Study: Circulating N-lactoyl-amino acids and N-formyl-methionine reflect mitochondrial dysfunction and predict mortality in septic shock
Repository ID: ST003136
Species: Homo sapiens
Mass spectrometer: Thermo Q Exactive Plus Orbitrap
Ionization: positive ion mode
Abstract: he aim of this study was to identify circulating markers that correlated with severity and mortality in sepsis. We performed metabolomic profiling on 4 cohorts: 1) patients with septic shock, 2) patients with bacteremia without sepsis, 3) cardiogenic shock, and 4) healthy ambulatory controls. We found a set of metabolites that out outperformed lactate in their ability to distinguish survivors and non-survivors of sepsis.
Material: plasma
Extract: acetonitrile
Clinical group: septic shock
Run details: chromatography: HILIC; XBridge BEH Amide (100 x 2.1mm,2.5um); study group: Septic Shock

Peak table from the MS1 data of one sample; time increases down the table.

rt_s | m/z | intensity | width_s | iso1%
309 | 210.073 | 2.2e5 | 5 | -
309 | 211.077 | 2.1e5 | 14 | -
309 | 148.047 | 1.9e5 | 6 | -
309 | 211.144 | 1.9e5 | 5 | -
309 | 102.045 | 1.8e5 | 8 | -
309 | 133.032 | 1.7e5 | 12 | -
309 | 241.118 | 1.2e5 | 8 | -
309 | 203.114 | 1.1e5 | 7 | -
309 | 115.087 | 9.5e4 | 19 | -
310 | 429.173 | 1.0e6 | 8 | -
310 | 214.053 | 6.1e5 | 7 | -
310 | 127.039 | 5.5e5 | 12 | -
310 | 144.066 | 4.4e5 | 16 | -
310 | 163.060 | 4.3e5 | 10 | -
310 | 517.062 | 3.6e5 | 6 | -
310 | 424.217 | 3.3e5 | 8 | -
310 | 151.070 | 3.2e5 | 10 | -
310 | 168.096 | 2.9e5 | 14 | -
310 | 158.045 | 2.9e5 | 7 | -
310 | 365.105 | 2.6e5 | 10 | -
310 | 191.107 | 2.1e5 | 7 | -
310 | 294.101 | 2.0e5 | 6 | -
310 | 311.037 | 1.4e5 | 5 | -
310 | 239.106 | 1.4e5 | 9 | -
310 | 203.065 | 1.3e5 | 9 | -
310 | 169.080 | 1.2e5 | 7 | -
310 | 201.044 | 1.2e5 | 6 | -
310 | 386.145 | 1.0e5 | 9 | -
311 | 436.035 | 9.9e5 | 7 | 17
311 | 162.076 | 9.8e5 | 15 | -
311 | 248.090 | 6.4e5 | 7 | -
311 | 97.028 | 6.2e5 | 10 | -
311 | 107.049 | 4.9e5 | 7 | -
311 | 458.203 | 4.5e5 | 5 | -
311 | 315.082 | 3.7e5 | 8 | -
311 | 89.042 | 3.5e5 | 10 | -
311 | 149.133 | 1.1e5 | 5 | -
311 | 473.199 | 9.6e4 | 9 | -
313 | 269.074 | 1.2e6 | 7 | 17
313 | 250.099 | 9.9e5 | 14 | -
313 | 272.134 | 4.8e5 | 5 | -
313 | 309.106 | 4.5e5 | 6 | -
313 | 259.093 | 4.2e5 | 7 | -
313 | 463.157 | 4.1e5 | 7 | -
313 | 227.103 | 3.3e5 | 15 | -
313 | 225.047 | 3.1e5 | 15 | -
313 | 218.139 | 2.8e5 | 6 | -
313 | 257.074 | 2.6e5 | 6 | -
313 | 196.108 | 2.4e5 | 8 | -
313 | 369.061 | 2.2e5 | 6 | -
313 | 477.172 | 2.1e5 | 6 | -
313 | 227.128 | 2.0e5 | 11 | -
313 | 347.095 | 1.9e5 | 6 | -
313 | 269.113 | 1.8e5 | 9 | -
313 | 97.076 | 1.8e5 | 12 | -
313 | 178.071 | 1.4e5 | 10 | -
313 | 364.106 | 1.4e5 | 5 | -
313 | 82.945 | 1.3e5 | 8 | -
313 | 245.139 | 1.3e5 | 11 | -
313 | 192.069 | 1.2e5 | 8 | -
313 | 187.108 | 1.0e5 | 8 | -
313 | 150.086 | 1.0e5 | 9 | -
313 | 133.105 | 8.1e4 | 8 | -
314 | 132.066 | 1.1e6 | 7 | -
314 | 283.140 | 1.1e6 | 6 | 11
314 | 281.113 | 9.6e5 | 6 | -
314 | 391.101 | 7.5e5 | 12 | 16
314 | 219.026 | 7.2e5 | 17 | -
314 | 308.153 | 6.8e5 | 6 | -
314 | 190.093 | 6.0e5 | 6 | -
314 | 574.084 | 5.8e5 | 5 | -
314 | 317.056 | 5.6e5 | 22 | -
314 | 383.115 | 5.2e5 | 14 | -
314 | 201.030 | 5.2e5 | 5 | -
314 | 290.142 | 4.9e5 | 6 | -
314 | 194.118 | 4.8e5 | 27 | -
314 | 197.053 | 4.5e5 | 12 | -
314 | 270.156 | 4.5e5 | 9 | -
314 | 431.165 | 4.3e5 | 5 | -
314 | 188.092 | 4.1e5 | 9 | -
314 | 330.191 | 4.1e5 | 6 | -
314 | 221.063 | 4.0e5 | 15 | -
314 | 80.948 | 3.5e5 | 9 | -
314 | 389.136 | 3.2e5 | 16 | -
314 | 291.119 | 3.2e5 | 6 | -
314 | 179.048 | 2.9e5 | 5 | -
314 | 332.102 | 2.9e5 | 13 | -
314 | 232.118 | 2.9e5 | 5 | -
314 | 397.110 | 2.7e5 | 6 | -
314 | 399.126 | 2.3e5 | 12 | -
314 | 302.087 | 2.3e5 | 7 | -
314 | 390.137 | 2.1e5 | 7 | -
314 | 206.102 | 2.0e5 | 6 | -
314 | 390.105 | 1.8e5 | 13 | -
314 | 261.088 | 1.8e5 | 15 | -
314 | 180.069 | 1.7e5 | 5 | -
314 | 214.118 | 1.7e5 | 9 | -
314 | 339.038 | 1.6e5 | 13 | -
314 | 316.083 | 1.4e5 | 13 | -
314 | 104.074 | 1.4e5 | 7 | -
314 | 299.135 | 1.3e5 | 7 | -
314 | 257.020 | 1.3e5 | 5 | -
314 | 391.284 | 1.2e5 | 33 | -
314 | 396.126 | 1.2e5 | 12 | -
314 | 529.139 | 1.2e5 | 5 | -
314 | 115.050 | 1.1e5 | 9 | -
314 | 260.149 | 8.9e4 | 10 | -
315 | 321.081 | 1.2e6 | 6 | -
315 | 350.154 | 1.1e6 | 5 | -
315 | 289.089 | 7.6e5 | 7 | -
315 | 374.144 | 7.2e5 | 5 | -
315 | 189.123 | 7.0e5 | 6 | -
315 | 311.085 | 7.0e5 | 5 | -
315 | 281.100 | 5.4e5 | 6 | -
315 | 254.099 | 5.2e5 | 6 | -
315 | 397.122 | 4.8e5 | 12 | -
315 | 191.103 | 4.2e5 | 7 | -
315 | 276.070 | 4.2e5 | 6 | -
315 | 139.050 | 4.1e5 | 6 | -
315 | 252.078 | 3.7e5 | 5 | -
315 | 228.084 | 3.1e5 | 5 | -
315 | 287.069 | 2.7e5 | 6 | -
315 | 636.344 | 2.2e5 | 5 | -
315 | 330.134 | 2.1e5 | 5 | -
315 | 136.062 | 2.1e5 | 6 | -
315 | 208.064 | 1.8e5 | 6 | -
315 | 359.124 | 1.7e5 | 12 | -
315 | 306.137 | 1.4e5 | 5 | -
315 | 242.113 | 1.2e5 | 5 | -
315 | 128.107 | 9.2e4 | 15 | -
315 | 172.097 | 8.9e4 | 9 | -
316 | 366.116 | 1.1e6 | 6 | -
316 | 308.141 | 1.1e6 | 5 | -
316 | 262.043 | 1.0e6 | 5 | -
316 | 265.105 | 9.7e5 | 7 | -
316 | 215.139 | 8.6e5 | 20 | 10
316 | 249.085 | 7.6e5 | 7 | -
316 | 302.142 | 7.5e5 | 5 | -
316 | 127.050 | 7.0e5 | 7 | -
316 | 190.107 | 5.7e5 | 7 | -
316 | 156.077 | 5.7e5 | 11 | -
316 | 291.106 | 5.5e5 | 7 | -
316 | 372.136 | 3.4e5 | 5 | -
316 | 208.118 | 3.2e5 | 6 | -
316 | 334.140 | 2.9e5 | 5 | -
316 | 235.025 | 2.5e5 | 6 | -
316 | 270.121 | 2.3e5 | 5 | -
316 | 258.109 | 2.1e5 | 6 | -
316 | 307.026 | 2.1e5 | 7 | -
316 | 285.156 | 1.9e5 | 4 | -
316 | 176.092 | 1.9e5 | 9 | -
316 | 147.113 | 1.8e5 | 12 | -
316 | 295.079 | 1.8e5 | 5 | -
316 | 262.128 | 1.7e5 | 6 | -
316 | 273.051 | 1.5e5 | 6 | -
316 | 142.123 | 1.5e5 | 27 | -
316 | 309.131 | 1.4e5 | 6 | -
316 | 270.095 | 1.4e5 | 6 | -
316 | 244.093 | 1.2e5 | 9 | -
316 | 72.044 | 1.2e5 | 5 | -
316 | 116.107 | 1.1e5 | 22 | -
316 | 307.115 | 1.0e5 | 6 | -
316 | 403.009 | 9.9e4 | 6 | -
317 | 208.100 | 6.3e5 | 7 | 10
317 | 592.317 | 5.9e5 | 6 | 27
317 | 213.123 | 4.7e5 | 6 | -
317 | 304.158 | 4.2e5 | 8 | -
317 | 212.999 | 4.1e5 | 7 | -
317 | 110.071 | 4.0e5 | 7 | -
317 | 316.108 | 2.6e5 | 5 | -
317 | 191.018 | 2.4e5 | 5 | -
317 | 214.068 | 2.3e5 | 5 | -
317 | 227.139 | 2.3e5 | 7 | -
317 | 202.069 | 2.2e5 | 9 | -
317 | 318.095 | 1.7e5 | 6 | -
317 | 309.053 | 1.5e5 | 5 | -
317 | 360.129 | 1.4e5 | 6 | -
317 | 262.116 | 1.3e5 | 6 | -
317 | 297.144 | 1.2e5 | 6 | -
317 | 241.057 | 1.2e5 | 6 | -
317 | 306.173 | 1.2e5 | 5 | -
317 | 504.127 | 1.1e5 | 6 | -
317 | 393.117 | 1.1e5 | 6 | -
317 | 220.064 | 9.3e4 | 5 | -
317 | 225.112 | 8.9e4 | 6 | -
318 | 267.120 | 9.8e5 | 6 | -
318 | 267.109 | 7.6e5 | 5 | -
318 | 285.119 | 5.7e5 | 6 | -
318 | 228.098 | 4.8e5 | 5 | -
318 | 388.074 | 2.4e5 | 7 | -
318 | 242.046 | 2.2e5 | 5 | -
318 | 205.101 | 1.9e5 | 6 | -
318 | 75.055 | 1.8e5 | 12 | -
318 | 432.064 | 1.2e5 | 6 | -
318 | 231.085 | 7.0e4 | 6 | -
320 | 553.164 | 9.3e5 | 5 | -
320 | 216.098 | 4.2e5 | 5 | -
320 | 195.038 | 4.0e5 | 4 | -
320 | 301.176 | 3.0e5 | 5 | -
320 | 406.116 | 2.8e5 | 5 | -
320 | 184.058 | 2.5e5 | 5 | -
320 | 173.056 | 2.4e5 | 5 | -
320 | 236.149 | 2.0e5 | 5 | -
320 | 309.102 | 1.6e5 | 6 | -
320 | 170.092 | 1.4e5 | 22 | -
320 | 226.155 | 1.4e5 | 7 | -
320 | 244.129 | 8.8e4 | 5 | -
320 | 178.107 | 8.6e4 | 5 | -
321 | 117.066 | 8.5e5 | 6 | 10
321 | 239.089 | 7.5e5 | 4 | -
321 | 218.081 | 7.3e5 | 7 | 13
321 | 88.076 | 7.0e5 | 14 | -
321 | 148.043 | 4.9e5 | 6 | -
321 | 383.095 | 4.5e5 | 4 | -
321 | 93.065 | 3.3e5 | 5 | -
321 | 341.048 | 2.9e5 | 5 | -
321 | 255.108 | 2.8e5 | 5 | -
321 | 247.129 | 9.6e4 | 5 | -
321 | 104.992 | 7.4e4 | 6 | -
321 | 283.116 | 6.8e4 | 7 | -
321 | 318.060 | 6.7e4 | 6 | -
321 | 100.039 | 6.4e4 | 7 | -
322 | 160.097 | 1.0e6 | 8 | 7
322 | 160.108 | 1.0e6 | 6 | -
322 | 295.061 | 8.7e5 | 7 | -
322 | 123.055 | 6.8e5 | 6 | -
322 | 378.139 | 5.1e5 | 5 | -
322 | 249.037 | 4.2e5 | 4 | -
322 | 230.186 | 3.9e5 | 10 | 11
322 | 279.048 | 3.1e5 | 7 | -
322 | 569.138 | 3.0e5 | 5 | -
322 | 399.068 | 2.8e5 | 5 | -
322 | 319.066 | 2.8e5 | 4 | -
322 | 159.076 | 2.8e5 | 6 | -
322 | 168.066 | 2.4e5 | 5 | -
322 | 283.094 | 2.1e5 | 4 | -
322 | 396.150 | 1.9e5 | 5 | -
322 | 342.191 | 1.0e5 | 5 | -
322 | 444.186 | 9.7e4 | 5 | -
322 | 197.128 | 9.1e4 | 5 | -
322 | 101.071 | 6.5e4 | 7 | -
322 | 144.982 | 6.0e4 | 8 | -
322 | 113.071 | 5.9e4 | 11 | -
322 | 135.081 | 5.8e4 | 5 | -
323 | 129.066 | 9.1e5 | 5 | -
323 | 219.026 | 8.9e5 | 5 | -
323 | 221.042 | 5.6e5 | 8 | -
323 | 225.047 | 3.6e5 | 5 | -
323 | 244.947 | 9.4e4 | 6 | -
323 | 237.004 | 6.2e4 | 5 | -
323 | 99.067 | 5.9e4 | 6 | -
324 | 460.238 | 4.8e5 | 5 | -
324 | 226.972 | 2.7e5 | 7 | -
324 | 146.118 | 2.3e5 | 5 | -
324 | 78.956 | 1.9e5 | 5 | -
324 | 176.128 | 1.4e5 | 5 | -
326 | 557.079 | 9.7e5 | 4 | -
326 | 119.925 | 8.7e5 | 4 | -
326 | 186.053 | 8.0e5 | 6 | -
326 | 198.053 | 5.3e5 | 5 | -
326 | 376.788 | 3.5e5 | 6 | -
326 | 152.047 | 2.2e5 | 5 | -
326 | 158.040 | 2.1e5 | 5 | -
326 | 242.090 | 2.0e5 | 5 | -
326 | 261.144 | 8.4e4 | 8 | -
327 | 267.110 | 8.1e5 | 8 | -
327 | 268.982 | 6.8e5 | 6 | -
327 | 184.073 | 4.5e5 | 5 | -
327 | 274.910 | 3.1e5 | 8 | -
327 | 279.110 | 3.1e5 | 13 | -
327 | 195.977 | 3.0e5 | 5 | -
327 | 179.982 | 2.8e5 | 5 | -
327 | 176.011 | 2.8e5 | 7 | -
327 | 169.961 | 1.8e5 | 7 | -
327 | 242.079 | 1.7e5 | 7 | -
327 | 768.692 | 1.6e5 | 13 | -
327 | 94.933 | 1.6e5 | 5 | -
327 | 670.714 | 1.4e5 | 14 | -
327 | 365.087 | 1.0e5 | 12 | -
327 | 157.046 | 1.0e5 | 12 | -
327 | 270.980 | 1.0e5 | 5 | -
327 | 314.845 | 9.8e4 | 5 | -
327 | 218.042 | 9.7e4 | 7 | -
327 | 150.919 | 8.2e4 | 15 | -
327 | 534.785 | 7.5e4 | 5 | -
327 | 476.762 | 7.4e4 | 5 | -
327 | 253.095 | 6.7e4 | 6 | -
328 | 330.818 | 1.1e6 | 15 | -
328 | 513.053 | 9.2e5 | 6 | -
328 | 220.901 | 5.8e5 | 12 | -
328 | 611.030 | 4.7e5 | 6 | -
328 | 414.897 | 4.6e5 | 8 | -
328 | 234.928 | 4.5e5 | 8 | -
328 | 166.951 | 3.6e5 | 13 | -
328 | 630.780 | 3.3e5 | 13 | -
328 | 428.795 | 3.3e5 | 15 | -
328 | 668.736 | 3.1e5 | 13 | -
328 | 416.212 | 3.0e5 | 5 | -
328 | 608.717 | 2.4e5 | 7 | -
328 | 356.855 | 2.0e5 | 8 | -
328 | 136.931 | 2.0e5 | 14 | -
328 | 515.051 | 1.8e5 | 5 | -
328 | 180.966 | 1.6e5 | 14 | -
328 | 263.002 | 1.5e5 | 10 | -
328 | 283.105 | 1.4e5 | 9 | -
328 | 437.142 | 1.4e5 | 6 | -
328 | 610.716 | 1.4e5 | 12 | -
328 | 572.760 | 1.4e5 | 13 | -
328 | 454.832 | 1.3e5 | 8 | -
328 | 768.714 | 1.2e5 | 10 | -
328 | 123.920 | 1.1e5 | 13 | -
328 | 79.925 | 7.7e4 | 9 | -
328 | 278.848 | 5.9e4 | 7 | -
329 | 568.783 | 1.2e6 | 12 | 16
329 | 764.737 | 9.9e5 | 7 | 23
329 | 530.826 | 8.7e5 | 13 | 9
329 | 628.802 | 8.6e5 | 13 | -
329 | 318.878 | 7.6e5 | 12 | 12
329 | 256.982 | 6.9e5 | 8 | -
329 | 472.785 | 6.5e5 | 7 | -
329 | 532.844 | 6.2e5 | 9 | -
329 | 822.779 | 5.7e5 | 6 | -
329 | 584.814 | 5.5e5 | 10 | -
329 | 862.714 | 5.5e5 | 6 | 34
329 | 630.823 | 5.1e5 | 7 | 15
329 | 434.866 | 5.1e5 | 10 | -
329 | 630.801 | 5.0e5 | 7 | -
329 | 960.690 | 4.6e5 | 6 | 20
329 | 276.850 | 4.5e5 | 15 | -
329 | 824.778 | 4.2e5 | 6 | -
329 | 336.871 | 4.0e5 | 13 | -
329 | 512.874 | 3.6e5 | 7 | -
329 | 388.860 | 3.5e5 | 13 | -
329 | 185.939 | 3.5e5 | 6 | -
329 | 121.923 | 3.5e5 | 13 | -
329 | 804.671 | 3.4e5 | 6 | 48
329 | 110.027 | 3.1e5 | 6 | -
329 | 687.725 | 3.0e5 | 8 | -
329 | 532.806 | 2.7e5 | 7 | -
329 | 474.802 | 2.7e5 | 7 | -
329 | 376.825 | 2.6e5 | 13 | -
329 | 586.812 | 2.4e5 | 12 | -
329 | 766.711 | 2.4e5 | 12 | -
329 | 706.694 | 2.3e5 | 6 | -
329 | 638.736 | 2.1e5 | 5 | 58
329 | 220.941 | 2.1e5 | 13 | -
329 | 670.737 | 2.0e5 | 12 | -
329 | 138.933 | 2.0e5 | 8 | -
329 | 610.850 | 1.9e5 | 5 | -
329 | 920.755 | 1.9e5 | 6 | -
329 | 637.739 | 1.8e5 | 8 | -
329 | 390.858 | 1.8e5 | 9 | -
329 | 416.895 | 1.8e5 | 9 | -
329 | 308.849 | 1.7e5 | 10 | -
329 | 526.772 | 1.7e5 | 13 | -
329 | 632.782 | 1.6e5 | 12 | -
329 | 624.748 | 1.6e5 | 6 | -
329 | 212.956 | 1.6e5 | 14 | -
329 | 922.753 | 1.5e5 | 5 | -
329 | 124.923 | 1.5e5 | 14 | -
329 | 826.775 | 1.4e5 | 5 | -
329 | 588.750 | 1.4e5 | 7 | -
329 | 589.748 | 1.3e5 | 8 | -
329 | 514.872 | 1.3e5 | 6 | -
329 | 572.780 | 1.2e5 | 12 | -
329 | 258.981 | 1.2e5 | 12 | -
329 | 83.222 | 1.2e5 | 10 | -
329 | 756.677 | 1.1e5 | 9 | -
329 | 534.804 | 1.1e5 | 13 | -
329 | 617.771 | 1.1e5 | 8 | -
329 | 902.647 | 1.0e5 | 10 | -
329 | 180.878 | 9.6e4 | 14 | -
329 | 276.868 | 8.7e4 | 10 | -
330 | 122.924 | 9.8e5 | 14 | -
330 | 334.873 | 9.8e5 | 13 | -
330 | 486.837 | 9.2e5 | 12 | 10
330 | 132.066 | 8.6e5 | 7 | -
330 | 112.896 | 6.6e5 | 16 | -
330 | 469.027 | 5.5e5 | 5 | -
330 | 567.004 | 4.7e5 | 5 | -
330 | 207.977 | 3.9e5 | 7 | -
330 | 109.917 | 3.2e5 | 12 | -
330 | 474.783 | 3.0e5 | 13 | -
330 | 84.911 | 2.8e5 | 14 | -
330 | 265.035 | 2.6e5 | 5 | -
330 | 294.879 | 2.5e5 | 13 | -
330 | 393.115 | 2.2e5 | 5 | -
330 | 514.832 | 1.8e5 | 6 | -
330 | 432.851 | 1.6e5 | 12 | -
330 | 274.092 | 1.6e5 | 5 | -
330 | 728.798 | 1.5e5 | 8 | -
330 | 236.903 | 1.5e5 | 10 | -
330 | 86.909 | 1.3e5 | 13 | -
330 | 315.879 | 1.2e5 | 9 | -
330 | 416.855 | 1.1e5 | 10 | -
330 | 612.849 | 1.0e5 | 8 | -
330 | 534.823 | 8.5e4 | 10 | -
330 | 121.916 | 7.9e4 | 13 | -
330 | 96.934 | 7.3e4 | 16 | -
330 | 351.099 | 7.1e4 | 14 | -
